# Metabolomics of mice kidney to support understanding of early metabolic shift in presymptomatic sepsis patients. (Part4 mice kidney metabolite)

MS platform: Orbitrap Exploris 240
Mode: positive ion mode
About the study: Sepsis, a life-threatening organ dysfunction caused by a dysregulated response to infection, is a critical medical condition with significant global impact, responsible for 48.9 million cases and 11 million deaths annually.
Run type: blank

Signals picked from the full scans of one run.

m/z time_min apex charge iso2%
210.110 11.75 5.8e4 - -
371.101 11.76 3.1e5 1 -
402.358 11.76 1.1e5 - -
446.801 11.76 7.6e4 - -
760.463 11.76 5.1e4 - -
206.089 11.77 8.4e4 - -
241.180 11.77 7.7e4 - -
394.301 11.77 7.6e4 - -
158.964 11.77 6.5e4 - -
659.514 11.78 2.1e5 - -
109.065 11.78 7.9e4 - -
75.811 11.79 8.1e4 - -
143.070 11.79 7.8e4 - -
246.178 11.79 6.8e4 - -
134.959 11.79 6.6e4 - -
608.386 11.79 6.1e4 - -
129.055 11.80 9.9e4 - -
311.164 11.80 9.7e4 - -
233.175 11.80 7.0e4 - -
184.133 11.80 6.1e4 - -
177.112 11.80 5.6e4 - -
343.296 11.82 6.7e4 - -
615.487 11.83 2.5e5 - -
427.378 11.83 2.1e5 - -
449.360 11.83 1.3e5 - -
579.362 11.83 7.5e4 - -
150.112 11.83 6.1e4 - -
661.312 11.84 3.2e5 - -
369.384 11.84 2.6e5 - -
157.084 11.84 6.7e4 - -
631.393 11.84 6.1e4 - -
591.497 11.84 6.0e4 - -
271.206 11.85 1.0e5 - -
99.080 11.85 7.9e4 - -
309.241 11.85 7.8e4 - -
244.227 11.85 7.0e4 - -
444.405 11.85 6.9e4 - -
730.532 11.86 1.1e5 - -
127.075 11.86 6.5e4 - -
125.107 11.86 5.9e4 - -
510.400 11.86 5.5e4 - -
225.185 11.87 7.4e4 - -
153.127 11.87 6.5e4 - -
199.133 11.87 6.3e4 - -
653.407 11.87 6.0e4 - -
532.710 11.88 7.5e4 - -
172.170 11.88 7.2e4 - -
472.780 11.88 6.7e4 - -
245.051 11.88 6.3e4 - -
103.050 11.88 5.9e4 - -
326.147 11.88 5.6e4 - -
213.185 11.89 8.2e4 - -
73.969 11.89 5.8e4 - -
285.298 11.90 8.1e4 - -
422.311 11.90 7.5e4 - -
197.154 11.90 7.4e4 - -
313.310 11.90 7.1e4 - -
695.500 11.90 5.9e4 - -
320.920 11.90 5.5e4 - -
377.229 11.91 2.4e5 - -
686.505 11.91 1.7e5 - -
679.341 11.91 9.6e4 - -
804.489 11.91 5.9e4 - -
414.270 11.91 5.8e4 - -
549.508 11.91 5.6e4 - -
323.916 11.92 8.5e4 - -
481.818 11.92 6.7e4 - -
225.110 11.92 6.0e4 - -
270.279 11.94 1.4e5 - -
348.275 11.94 9.4e4 - -
556.442 11.94 6.0e4 - -
135.117 11.95 9.1e4 - -
139.075 11.95 7.2e4 - -
134.959 11.95 6.8e4 - -
639.398 11.96 7.0e4 - -
141.001 11.96 6.5e4 - -
632.277 11.96 6.2e4 - -
642.479 11.97 2.5e5 1 -
200.165 11.97 8.0e4 - -
538.539 11.97 7.4e4 - -
521.829 11.97 7.3e4 - -
395.356 11.97 6.9e4 - -
241.142 11.97 6.7e4 - -
303.253 11.98 6.8e4 - -
431.778 11.98 5.8e4 - -
322.272 11.99 9.7e4 - -
428.380 11.99 7.5e4 - -
127.075 11.99 6.8e4 - -
517.779 11.99 5.8e4 - -
300.290 12.00 3.6e5 - -
87.077 12.00 2.8e5 - -
388.394 12.00 2.2e5 1 -
702.413 12.00 1.1e5 - -
600.698 12.00 9.1e4 - -
70.073 12.00 9.1e4 - -
496.421 12.00 7.3e4 - -
380.337 12.00 6.9e4 - -
193.159 12.00 6.6e4 - -
131.070 12.00 6.4e4 - -
687.441 12.00 6.0e4 - -
287.269 12.00 6.0e4 - -
533.280 12.01 1.8e5 1 -
598.453 12.02 3.3e5 1 -
291.195 12.02 8.1e4 - -
85.101 12.02 7.2e4 - -
670.233 12.02 6.4e4 - -
229.143 12.02 5.9e4 - -
331.889 12.02 5.8e4 - -
513.416 12.02 5.2e4 - -
319.284 12.03 7.2e4 - -
470.812 12.03 6.5e4 - -
551.346 12.04 8.3e4 - -
327.078 12.04 8.3e4 - -
97.101 12.04 7.7e4 - -
154.123 12.04 5.8e4 - -
141.001 12.04 5.5e4 - -
210.110 12.06 8.1e4 - -
502.840 12.06 7.7e4 - -
98.079 12.07 8.2e4 - -
184.133 12.07 6.7e4 - -
503.799 12.07 6.4e4 - -
187.096 12.08 6.8e4 - -
716.437 12.08 6.6e4 - -
528.768 12.08 6.3e4 - -
554.429 12.09 3.6e5 1 -
587.868 12.09 7.4e4 - -
150.112 12.09 5.8e4 - -
521.773 12.09 5.4e4 - -
744.454 12.09 4.7e4 - -
686.505 12.10 9.7e4 - -
215.164 12.10 6.4e4 - -
537.463 12.10 6.0e4 - -
653.407 12.10 5.6e4 - -
209.190 12.11 7.6e4 - -
187.133 12.11 6.9e4 - -
294.866 12.11 6.6e4 - -
190.988 12.11 6.6e4 - -
388.342 12.12 1.4e5 - -
746.562 12.12 8.4e4 - -
565.855 12.12 7.6e4 - -
265.253 12.12 6.6e4 - -
591.496 12.12 6.6e4 - -
760.464 12.12 6.4e4 - -
127.112 12.13 7.7e4 - -
213.185 12.13 6.4e4 - -
177.956 12.13 6.4e4 - -
804.490 12.14 1.3e5 - -
511.404 12.14 8.7e4 - -
207.174 12.14 6.7e4 - -
702.537 12.15 1.5e5 - -
106.086 12.15 6.6e4 - -
67.054 12.15 6.2e4 - -
206.089 12.17 9.6e4 - -
631.393 12.17 9.3e4 - -
491.309 12.17 8.6e4 - -
88.022 12.17 7.4e4 - -
287.269 12.17 6.6e4 - -
481.817 12.17 6.6e4 - -
658.510 12.18 1.8e5 1 -
313.310 12.18 7.0e4 - -
510.400 12.19 3.0e5 - -
294.219 12.19 7.9e4 - -
579.361 12.19 6.5e4 - -
716.437 12.19 5.8e4 - -
135.969 12.19 5.8e4 - -
197.117 12.19 5.5e4 - -
315.253 12.20 7.3e4 - -
632.278 12.20 7.1e4 - -
103.050 12.20 6.5e4 - -
233.175 12.20 5.7e4 - -
730.532 12.21 9.6e4 - -
472.780 12.21 7.2e4 - -
148.097 12.21 6.5e4 - -
133.959 12.21 6.0e4 - -
344.316 12.22 1.5e5 - -
267.230 12.22 1.1e5 - -
172.170 12.22 6.3e4 - -
599.456 12.22 6.1e4 - -
614.484 12.23 2.2e5 1 -
543.842 12.23 6.9e4 - -
153.127 12.23 6.9e4 - -
521.829 12.23 6.8e4 - -
513.417 12.23 6.7e4 - -
187.096 12.23 6.3e4 - -
595.372 12.23 5.9e4 - -
430.389 12.23 5.7e4 - -
477.301 12.23 5.5e4 - -
246.178 12.24 7.0e4 - -
89.964 12.24 6.8e4 - -
528.768 12.24 6.1e4 - -
529.332 12.24 6.0e4 - -
522.753 12.24 5.7e4 - -
466.374 12.25 2.2e5 - -
686.505 12.25 1.4e5 - -
318.264 12.25 7.4e4 - -
653.408 12.25 5.2e4 - -
297.279 12.26 1.8e5 - -
495.224 12.26 7.5e4 - -
237.221 12.26 7.1e4 - -
446.801 12.26 6.5e4 - -
570.458 12.27 2.8e5 1 -
555.430 12.27 9.1e4 - -
369.384 12.27 6.8e4 - -
556.441 12.27 6.6e4 - -
211.094 12.27 5.5e4 - -
564.359 12.29 8.6e4 - -
195.101 12.29 6.9e4 - -
193.970 12.29 5.6e4 - -
163.075 12.30 7.1e4 - -
158.964 12.30 5.7e4 - -
215.070 12.30 5.6e4 - -
113.096 12.31 7.0e4 - -
643.483 12.31 6.6e4 - -
207.159 12.31 6.0e4 - -
287.149 12.32 8.5e4 - -
239.126 12.32 6.8e4 - -
237.185 12.32 6.7e4 - -
672.410 12.32 5.5e4 - -
526.432 12.33 3.2e5 1 -
474.416 12.33 8.0e4 - -
225.110 12.33 7.9e4 - -
521.829 12.33 7.1e4 - -
287.258 12.33 6.6e4 - -
593.443 12.33 5.5e4 - -
495.345 12.34 7.8e4 - -
135.102 12.34 5.8e4 - -
422.348 12.35 1.2e5 - -
315.253 12.35 6.7e4 - -
150.112 12.35 6.4e4 - -
482.405 12.36 3.3e5 1 -
510.400 12.36 2.1e5 - -
185.154 12.36 6.6e4 - -
617.385 12.36 6.1e4 - -
309.240 12.37 1.2e5 - -
365.303 12.37 1.0e5 - -
213.185 12.37 7.8e4 - -
183.174 12.37 7.3e4 - -
229.143 12.37 6.3e4 - -
174.961 12.37 4.9e4 - -
598.453 12.38 2.6e5 1 -
518.813 12.38 8.9e4 - -
134.959 12.38 7.0e4 - -
369.384 12.38 6.4e4 - -
609.882 12.38 6.3e4 - -
196.126 12.38 6.3e4 - -
402.358 12.38 5.9e4 - -
267.157 12.38 5.8e4 - -
244.227 12.38 5.5e4 - -
479.371 12.40 3.6e5 1 -
385.379 12.40 2.0e5 - -
587.868 12.40 7.7e4 - -
359.243 12.40 6.3e4 - -
438.379 12.41 3.0e5 - -
315.134 12.41 7.7e4 - -
601.374 12.41 7.6e4 - -
85.101 12.41 7.5e4 - -
153.127 12.41 4.9e4 - -
377.326 12.42 1.1e5 - -
481.817 12.42 1.0e5 - -
507.793 12.42 8.1e4 - -
477.302 12.42 8.0e4 - -
369.240 12.42 7.6e4 - -
244.191 12.42 7.6e4 - -
521.773 12.42 7.3e4 - -
440.382 12.42 7.2e4 - -
538.539 12.42 7.2e4 - -
579.361 12.42 6.9e4 - -
517.778 12.42 6.7e4 - -
233.175 12.42 6.4e4 - -
393.297 12.42 6.3e4 - -
289.274 12.43 3.0e5 1 -
394.353 12.43 2.2e5 - -
469.296 12.43 1.1e5 - -
149.961 12.43 9.7e4 - -
207.159 12.43 7.4e4 - -
306.300 12.43 7.3e4 - -
326.147 12.43 6.9e4 - -
760.464 12.43 5.9e4 - -
427.303 12.44 2.0e5 - -
230.890 12.44 7.3e4 - -
168.102 12.44 7.2e4 - -
554.428 12.45 2.7e5 - -
439.379 12.45 2.3e5 - -
258.214 12.45 8.0e4 - -
89.964 12.45 7.0e4 - -
431.777 12.45 6.8e4 - -
184.133 12.45 6.3e4 - -
489.315 12.45 6.1e4 - -
294.866 12.45 6.1e4 - -
268.227 12.45 5.5e4 - -
135.969 12.45 5.4e4 - -
350.327 12.46 1.9e5 - -
595.371 12.46 7.8e4 - -
253.142 12.46 7.1e4 - -
287.269 12.46 6.1e4 - -
333.300 12.47 2.7e5 - -
197.154 12.47 7.3e4 - -
285.298 12.47 7.1e4 - -
197.117 12.47 6.0e4 - -
348.275 12.48 2.6e5 - -
555.430 12.48 8.4e4 - -
313.310 12.48 6.3e4 - -
211.094 12.48 6.1e4 - -
361.222 12.48 5.8e4 - -
125.107 12.48 5.5e4 - -
172.170 12.49 7.6e4 - -
528.768 12.49 6.7e4 - -
281.173 12.49 5.4e4 - -
467.301 12.50 7.2e4 - -
511.403 12.50 7.0e4 - -
195.101 12.50 6.3e4 - -
245.051 12.50 6.2e4 - -
184.144 12.50 6.1e4 - -
380.337 12.50 6.0e4 - -
114.055 12.50 5.3e4 - -
522.753 12.52 6.1e4 - -
241.142 12.52 5.1e4 - -
88.021 12.53 7.2e4 - -
510.400 12.54 2.1e5 - -
246.862 12.54 8.0e4 - -
267.231 12.54 5.3e4 - -
331.889 12.54 5.0e4 - -
297.082 12.55 8.0e4 - -
593.598 12.55 8.0e4 - -
695.500 12.55 7.4e4 - -
218.212 12.55 6.6e4 - -
687.442 12.55 5.6e4 - -
79.956 12.55 5.2e4 - -
168.102 12.56 6.1e4 - -
521.829 12.57 8.9e4 - -
200.164 12.57 7.4e4 - -
215.126 12.57 6.9e4 - -
119.085 12.57 6.2e4 - -
393.297 12.57 6.1e4 - -
328.012 12.57 6.0e4 - -
448.349 12.58 6.6e4 - -
73.969 12.58 6.5e4 - -
546.488 12.59 9.1e4 - -
760.579 12.59 6.1e4 - -
193.970 12.59 6.1e4 - -
85.101 12.59 5.8e4 - -
139.075 12.61 6.4e4 - -
513.416 12.61 6.2e4 - -
631.392 12.63 8.5e4 - -
664.663 12.63 7.5e4 - -
579.362 12.63 6.9e4 - -
315.253 12.63 6.2e4 - -
237.148 12.63 5.8e4 - -
175.036 12.63 5.7e4 - -
355.287 12.63 5.5e4 - -
335.279 12.63 5.2e4 - -
716.552 12.64 1.3e5 - -
190.988 12.64 7.2e4 - -
517.778 12.64 5.8e4 - -
67.054 12.64 5.7e4 - -
148.973 12.64 5.0e4 - -
521.773 12.65 6.3e4 - -
587.868 12.65 6.1e4 - -
267.157 12.65 5.2e4 - -
158.118 12.65 4.8e4 - -
672.526 12.66 2.2e5 1 -
291.195 12.66 7.3e4 - -
225.110 12.66 7.2e4 - -
469.296 12.66 6.9e4 - -
511.328 12.66 5.9e4 - -
332.291 12.66 4.7e4 - -
241.143 12.67 6.8e4 - -
244.227 12.67 6.4e4 - -
632.277 12.67 6.1e4 - -
157.084 12.67 6.1e4 - -
199.133 12.67 6.0e4 - -
496.421 12.67 5.2e4 - -
402.358 12.67 5.1e4 - -
502.840 12.68 7.6e4 - -
103.075 12.68 7.0e4 - -
532.710 12.68 6.8e4 - -
183.174 12.68 6.6e4 - -
272.258 12.69 8.7e4 - -
760.463 12.69 7.0e4 - -
135.102 12.69 6.7e4 - -
528.768 12.69 6.4e4 - -
422.348 12.69 6.0e4 - -
628.500 12.71 3.0e5 1 -
99.080 12.71 7.6e4 - -
210.110 12.71 7.5e4 - -
73.969 12.71 5.6e4 - -
672.411 12.71 5.0e4 - -
294.866 12.73 6.7e4 - -
168.102 12.73 5.4e4 - -
177.956 12.73 5.3e4 - -
315.134 12.75 6.2e4 - -
207.159 12.75 5.8e4 - -
193.159 12.75 4.5e4 - -
472.781 12.76 5.5e4 - -
207.174 12.76 5.4e4 - -
584.473 12.78 4.0e5 1 -
573.358 12.78 8.0e4 - -
88.022 12.78 6.4e4 - -
376.819 12.78 5.5e4 - -
152.107 12.78 4.8e4 - -
